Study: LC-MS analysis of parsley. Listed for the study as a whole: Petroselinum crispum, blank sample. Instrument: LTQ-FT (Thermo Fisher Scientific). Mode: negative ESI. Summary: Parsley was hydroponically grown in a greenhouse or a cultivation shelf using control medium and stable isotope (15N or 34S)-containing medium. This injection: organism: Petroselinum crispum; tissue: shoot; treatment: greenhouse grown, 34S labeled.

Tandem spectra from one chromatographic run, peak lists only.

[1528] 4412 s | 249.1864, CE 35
[
(57.9293 43)
(59.9147 69)
(70.9479 49)
(71.0737 50)
(78.1063 53)
(78.1079 59)
(78.9868 77)
(78.9936 87)
(82.9411 57)
(82.9441 73)
(82.9476 58)
(92.1152 77)
(95.9571 46)
(102.9827 65)
(103.9582 65)
(118.9203 64)
(146.9881 85)
(146.9971 45)
(149.1369 100)
(149.1437 80)
(158.9900 91)
(165.9426 47)
(172.1393 54)
(172.1589 68)
(175.8173 49)
(198.2158 55)
(221.0179 81)
]

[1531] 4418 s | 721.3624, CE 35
[
(245.7326 4)
(286.9217 4)
(311.1772 7)
(315.7392 8)
(336.2243 4)
(409.2652 7)
(409.2975 8)
(441.8965 4)
(442.0062 8)
(454.5096 5)
(454.6836 6)
(454.7295 4)
(480.4447 14)
(611.9018 4)
(611.9873 4)
(612.0915 5)
(613.6998 4)
(650.0314 30)
(650.2611 5)
(653.0513 4)
(653.8659 5)
(674.9234 4)
(675.2437 7)
(675.3616 100)
(690.3709 5)
(690.4891 5)
(693.9189 8)
(698.5715 4)
]

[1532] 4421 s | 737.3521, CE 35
[
(208.0661 27)
(214.7850 22)
(220.0741 22)
(235.2425 21)
(235.2760 26)
(241.7558 32)
(251.0483 22)
(251.0739 30)
(269.3068 21)
(322.0924 23)
(322.1572 22)
(332.6723 29)
(347.7232 25)
(409.2820 66)
(418.0100 23)
(425.0222 46)
(436.2995 22)
(446.1132 41)
(452.7535 27)
(474.9158 24)
(495.6874 25)
(502.2981 54)
(573.4369 29)
(583.9138 28)
(611.5206 36)
(650.0302 100)
(681.1037 28)
(681.7445 22)
]

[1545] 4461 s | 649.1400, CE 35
[
(176.1685 26)
(176.2106 20)
(187.8302 20)
(215.1935 24)
(221.0113 43)
(248.9544 18)
(257.7501 23)
(257.7902 35)
(315.7262 66)
(327.7036 20)
(329.3848 26)
(380.8774 19)
(381.1618 24)
(437.0285 22)
(480.1772 19)
(480.2286 19)
(480.3582 26)
(499.9179 18)
(524.9725 23)
(526.9025 21)
(529.9243 18)
(544.0733 33)
(544.1907 19)
(552.3809 38)
(605.1544 100)
(611.5795 32)
(634.5685 29)
(634.8731 20)
]

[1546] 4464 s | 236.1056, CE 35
[
(192.1155 69)
(218.0947 45)
(236.1053 100)
]

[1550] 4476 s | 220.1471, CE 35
[
(205.1233 100)
(220.1469 18)
]

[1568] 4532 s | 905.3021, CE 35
[
(240.2163 4)
(284.3321 3)
(334.9010 2)
(404.9138 2)
(409.2532 8)
(453.8753 3)
(459.0605 2)
(495.9813 3)
(560.1318 5)
(566.4041 2)
(602.4661 2)
(614.0975 2)
(649.9868 18)
(652.3044 3)
(690.1469 3)
(762.9039 3)
(789.0187 3)
(789.2521 6)
(789.4531 2)
(811.3204 2)
(836.0076 2)
(849.5798 2)
(849.9860 7)
(875.2949 37)
(882.7646 3)
(886.9532 2)
(887.2955 100)
]

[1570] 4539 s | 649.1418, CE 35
[
(188.9701 31)
(235.8924 30)
(240.2185 45)
(276.8583 37)
(334.8315 41)
(381.0360 64)
(389.8868 47)
(409.2414 93)
(409.2603 100)
(409.3355 31)
(425.8154 32)
(426.0629 38)
(437.4935 34)
(501.5623 34)
(501.8516 31)
(526.0060 38)
(581.1215 36)
(581.2502 44)
(607.7472 35)
]

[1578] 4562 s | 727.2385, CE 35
[
(297.1127 3)
(340.0949 2)
(341.1029 5)
(353.1030 4)
(371.1138 5)
(395.1139 11)
(396.1158 2)
(457.1659 6)
(489.1558 3)
(501.1558 100)
(502.1589 31)
(503.1678 5)
(515.1716 9)
(516.1744 3)
(519.1664 13)
(520.1708 4)
(533.1815 8)
(534.1871 4)
(537.1767 13)
(538.1783 4)
(551.1919 98)
(552.1952 40)
(553.1966 4)
(649.9863 4)
(683.2503 4)
(709.2304 3)
]

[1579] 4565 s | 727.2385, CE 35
[
(341.1032 2)
(353.1039 4)
(371.1147 5)
(395.1137 6)
(409.1300 4)
(457.1658 3)
(501.1567 60)
(502.1595 18)
(503.1700 4)
(515.1717 8)
(516.1736 2)
(519.1669 10)
(520.1697 3)
(533.1827 8)
(534.1866 3)
(537.1767 8)
(538.1799 3)
(551.1927 100)
(552.1957 33)
(553.1990 3)
(683.2526 4)
(709.2323 3)
]

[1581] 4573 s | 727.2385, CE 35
[
(240.2257 15)
(244.0018 13)
(248.8452 14)
(248.9881 18)
(311.0407 12)
(311.2237 14)
(315.7241 33)
(339.0941 12)
(339.1602 13)
(403.4096 17)
(422.7343 14)
(422.7835 13)
(424.6743 12)
(424.8406 13)
(425.0072 17)
(427.2011 13)
(446.1157 14)
(454.4300 15)
(458.7498 19)
(503.1588 37)
(517.0231 13)
(539.6403 13)
(552.5107 54)
(553.1999 63)
(613.8154 16)
(650.0084 100)
(690.3085 13)
(696.7947 13)
]

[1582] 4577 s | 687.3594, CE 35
[
(192.8957 12)
(195.1615 18)
(274.8578 14)
(274.9966 12)
(315.7082 42)
(362.8675 19)
(397.8965 18)
(441.8224 13)
(446.3298 14)
(452.0222 13)
(452.1724 14)
(454.3913 13)
(454.4347 12)
(491.2604 14)
(491.3210 13)
(501.5925 14)
(502.1992 20)
(502.2373 24)
(524.1931 14)
(552.3856 13)
(560.3616 28)
(561.7547 17)
(614.7352 14)
(623.6436 25)
(642.7976 14)
(642.8597 14)
(649.9831 100)
(675.3524 14)
]

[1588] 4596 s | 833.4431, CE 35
[
(227.1677 8)
(242.9812 15)
(247.8771 8)
(257.9263 10)
(291.2372 9)
(291.3514 7)
(315.7250 15)
(321.1800 24)
(322.7710 7)
(322.8808 7)
(386.7850 10)
(394.6575 13)
(400.1280 9)
(552.3048 10)
(552.3687 8)
(613.4693 7)
(650.0138 29)
(662.5898 8)
(663.1694 7)
(663.4353 8)
(697.4471 10)
(697.9450 8)
(736.5406 8)
(748.1512 8)
(772.5788 100)
(775.1539 7)
(797.0743 9)
(797.2715 7)
]

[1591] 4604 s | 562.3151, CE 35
[
(269.0458 6)
(502.2938 100)
(503.2976 63)
]

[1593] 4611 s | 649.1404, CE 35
[
(206.7832 37)
(222.2296 31)
(235.0856 37)
(235.1172 39)
(315.7207 75)
(323.9886 36)
(335.1953 25)
(381.0417 100)
(383.3837 25)
(397.8513 36)
(397.8990 30)
(425.0101 67)
(425.2927 27)
(425.5090 26)
(430.4729 34)
(464.8045 33)
(480.0144 35)
(512.8176 57)
(549.0778 32)
(566.7416 30)
(566.7770 26)
(580.9659 26)
(581.2816 27)
(581.4070 34)
(581.6470 30)
(581.7391 37)
(629.5851 36)
(629.9656 30)
]

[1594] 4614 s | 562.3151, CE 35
[
(269.0460 3)
(502.2945 100)
(503.2986 23)
]

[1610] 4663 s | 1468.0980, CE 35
[
(480.3288 11)
(487.1887 12)
(613.7794 18)
(650.0015 100)
(655.1690 15)
(681.6841 21)
(690.2856 12)
(769.6451 13)
(848.7676 14)
(849.3304 11)
(904.6693 15)
(920.8229 34)
(1040.3677 28)
(1156.1934 13)
(1156.6938 12)
(1157.5585 15)
(1305.4669 11)
(1326.1904 18)
(1381.2372 38)
]

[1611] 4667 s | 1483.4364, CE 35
[
(480.5007 29)
(484.6702 28)
(484.7291 30)
(484.8524 28)
(502.2455 33)
(502.2979 34)
(526.0267 26)
(581.0894 24)
(649.3817 27)
(650.0294 100)
(652.2676 26)
(652.6255 36)
(690.0788 25)
(690.2398 24)
(719.8481 35)
(720.1895 34)
(736.7231 26)
(789.2800 88)
(957.7913 38)
(958.9587 26)
(1227.7466 76)
(1228.2280 39)
(1348.8151 27)
(1350.0846 27)
]

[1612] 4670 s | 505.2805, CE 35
[
(315.7236 4)
(381.0478 5)
(413.2332 35)
(414.2368 23)
(431.2442 100)
(432.2470 64)
]

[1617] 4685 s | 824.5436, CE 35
[
(229.2804 4)
(241.7567 4)
(258.8887 3)
(304.7358 4)
(315.7147 9)
(381.0333 11)
(433.9645 6)
(439.3774 3)
(446.1879 5)
(481.5084 4)
(503.8351 8)
(520.8055 3)
(522.5704 4)
(522.6051 4)
(556.3322 4)
(556.4680 4)
(556.5268 4)
(556.7878 4)
(557.0565 4)
(629.9894 5)
(649.9923 14)
(682.4405 5)
(696.7707 4)
(702.5857 5)
(702.6624 4)
(747.1381 4)
(765.5250 12)
(766.5322 100)
]

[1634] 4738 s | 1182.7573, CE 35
[
(355.0462 15)
(356.1317 12)
(368.4258 12)
(381.0269 37)
(408.8408 28)
(441.9004 14)
(553.4649 13)
(649.8167 19)
(649.9828 100)
(727.5021 17)
(736.9702 14)
(849.9951 57)
(864.5636 13)
(920.8022 27)
]

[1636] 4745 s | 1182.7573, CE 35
[
(365.1364 24)
(365.2017 32)
(376.2751 25)
(376.3655 24)
(380.9710 28)
(381.0332 100)
(414.6617 22)
(414.7009 29)
(581.6533 23)
(649.9937 42)
(673.2177 23)
(736.2528 27)
(736.4310 30)
(1004.5261 57)
(1052.4185 26)
]

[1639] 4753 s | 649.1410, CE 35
[
(211.7598 20)
(234.1583 15)
(259.8704 19)
(259.9434 14)
(301.9041 15)
(306.7231 24)
(306.8187 26)
(315.7258 18)
(334.8615 26)
(381.0460 54)
(409.2722 61)
(409.3428 14)
(508.1919 16)
(508.2827 16)
(510.6682 14)
(526.1052 19)
(552.3485 17)
(559.6205 32)
(585.1658 21)
(600.7228 17)
(605.1531 100)
(614.1459 15)
(621.2035 23)
(636.0910 34)
]

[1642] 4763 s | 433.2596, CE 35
[
(110.8805 25)
(121.1062 13)
(121.9181 12)
(121.9209 12)
(123.0378 18)
(123.0443 14)
(145.0294 71)
(150.1523 17)
(150.1567 13)
(176.1971 14)
(249.7834 16)
(249.7930 15)
(249.8278 12)
(251.1458 32)
(269.8746 13)
(350.0055 13)
(359.1249 17)
(380.3417 15)
(380.4419 17)
(380.9559 12)
(381.0500 55)
(387.0255 13)
(387.1658 100)
(387.2317 13)
(400.8127 13)
(424.7772 15)
(424.8623 13)
(425.0161 37)
]

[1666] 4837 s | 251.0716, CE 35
[
(56.0296 3)
(56.0557 5)
(56.0600 3)
(58.9597 4)
(58.9610 4)
(63.0294 4)
(63.0607 5)
(90.0552 5)
(92.0196 4)
(93.9140 4)
(93.9161 4)
(93.9206 5)
(98.9945 7)
(104.9391 4)
(113.0688 4)
(124.9693 3)
(124.9855 5)
(132.0468 7)
(140.1340 4)
(169.7924 6)
(169.8232 4)
(201.1964 6)
(206.0226 5)
(206.0509 4)
(209.7517 6)
(209.7801 4)
(242.1035 5)
(251.0713 100)
]

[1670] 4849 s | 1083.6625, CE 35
[
(415.1916 23)
(415.3086 22)
(502.2611 86)
(525.9515 25)
(649.9784 100)
(789.2494 59)
(794.8500 19)
(1004.5120 54)
]

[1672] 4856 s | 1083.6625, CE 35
[
(290.7115 16)
(290.7574 18)
(293.6992 13)
(315.7307 45)
(329.0364 14)
(381.0622 18)
(391.3238 18)
(391.3604 15)
(423.9322 22)
(424.0114 13)
(424.1074 12)
(425.0201 29)
(441.6800 13)
(441.8396 15)
(502.2892 30)
(526.3586 15)
(650.0187 100)
(688.9015 23)
(689.0371 12)
(689.1992 18)
(690.6805 22)
(726.3373 17)
(785.4615 19)
(785.8953 16)
(789.3105 45)
(911.8456 21)
(912.2910 13)
]

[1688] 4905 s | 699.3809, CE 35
[
(251.1451 33)
(290.2624 10)
(300.8207 9)
(300.9704 9)
(301.0001 10)
(393.8587 17)
(409.3962 11)
(412.9176 12)
(412.9891 9)
(431.3520 11)
(431.4107 10)
(431.8904 15)
(510.6079 9)
(510.9391 13)
(526.0810 10)
(602.1689 12)
(649.9086 15)
(650.0095 100)
(650.2258 13)
(683.9607 10)
]

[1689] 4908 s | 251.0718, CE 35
[
(60.9387 6)
(61.0430 6)
(61.0485 6)
(74.9503 8)
(76.1043 7)
(77.0293 4)
(77.0342 5)
(77.9079 6)
(77.9124 6)
(85.9488 6)
(96.0578 6)
(96.0598 6)
(128.9710 9)
(128.9822 7)
(141.0408 5)
(141.0453 6)
(141.0600 5)
(153.8597 5)
(153.8713 7)
(153.8772 5)
(153.8925 7)
(157.8981 6)
(157.9170 5)
(186.1145 6)
(194.8354 7)
(194.8474 7)
(248.9762 7)
(251.0714 100)
]

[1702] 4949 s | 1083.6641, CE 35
[
(431.2983 33)
(441.9527 24)
(486.7407 24)
(486.8071 27)
(502.0204 26)
(502.2865 100)
(525.8530 35)
(587.2670 25)
(592.1545 42)
(627.7512 38)
(650.0126 61)
(666.9548 65)
(920.4507 41)
(920.8516 73)
]
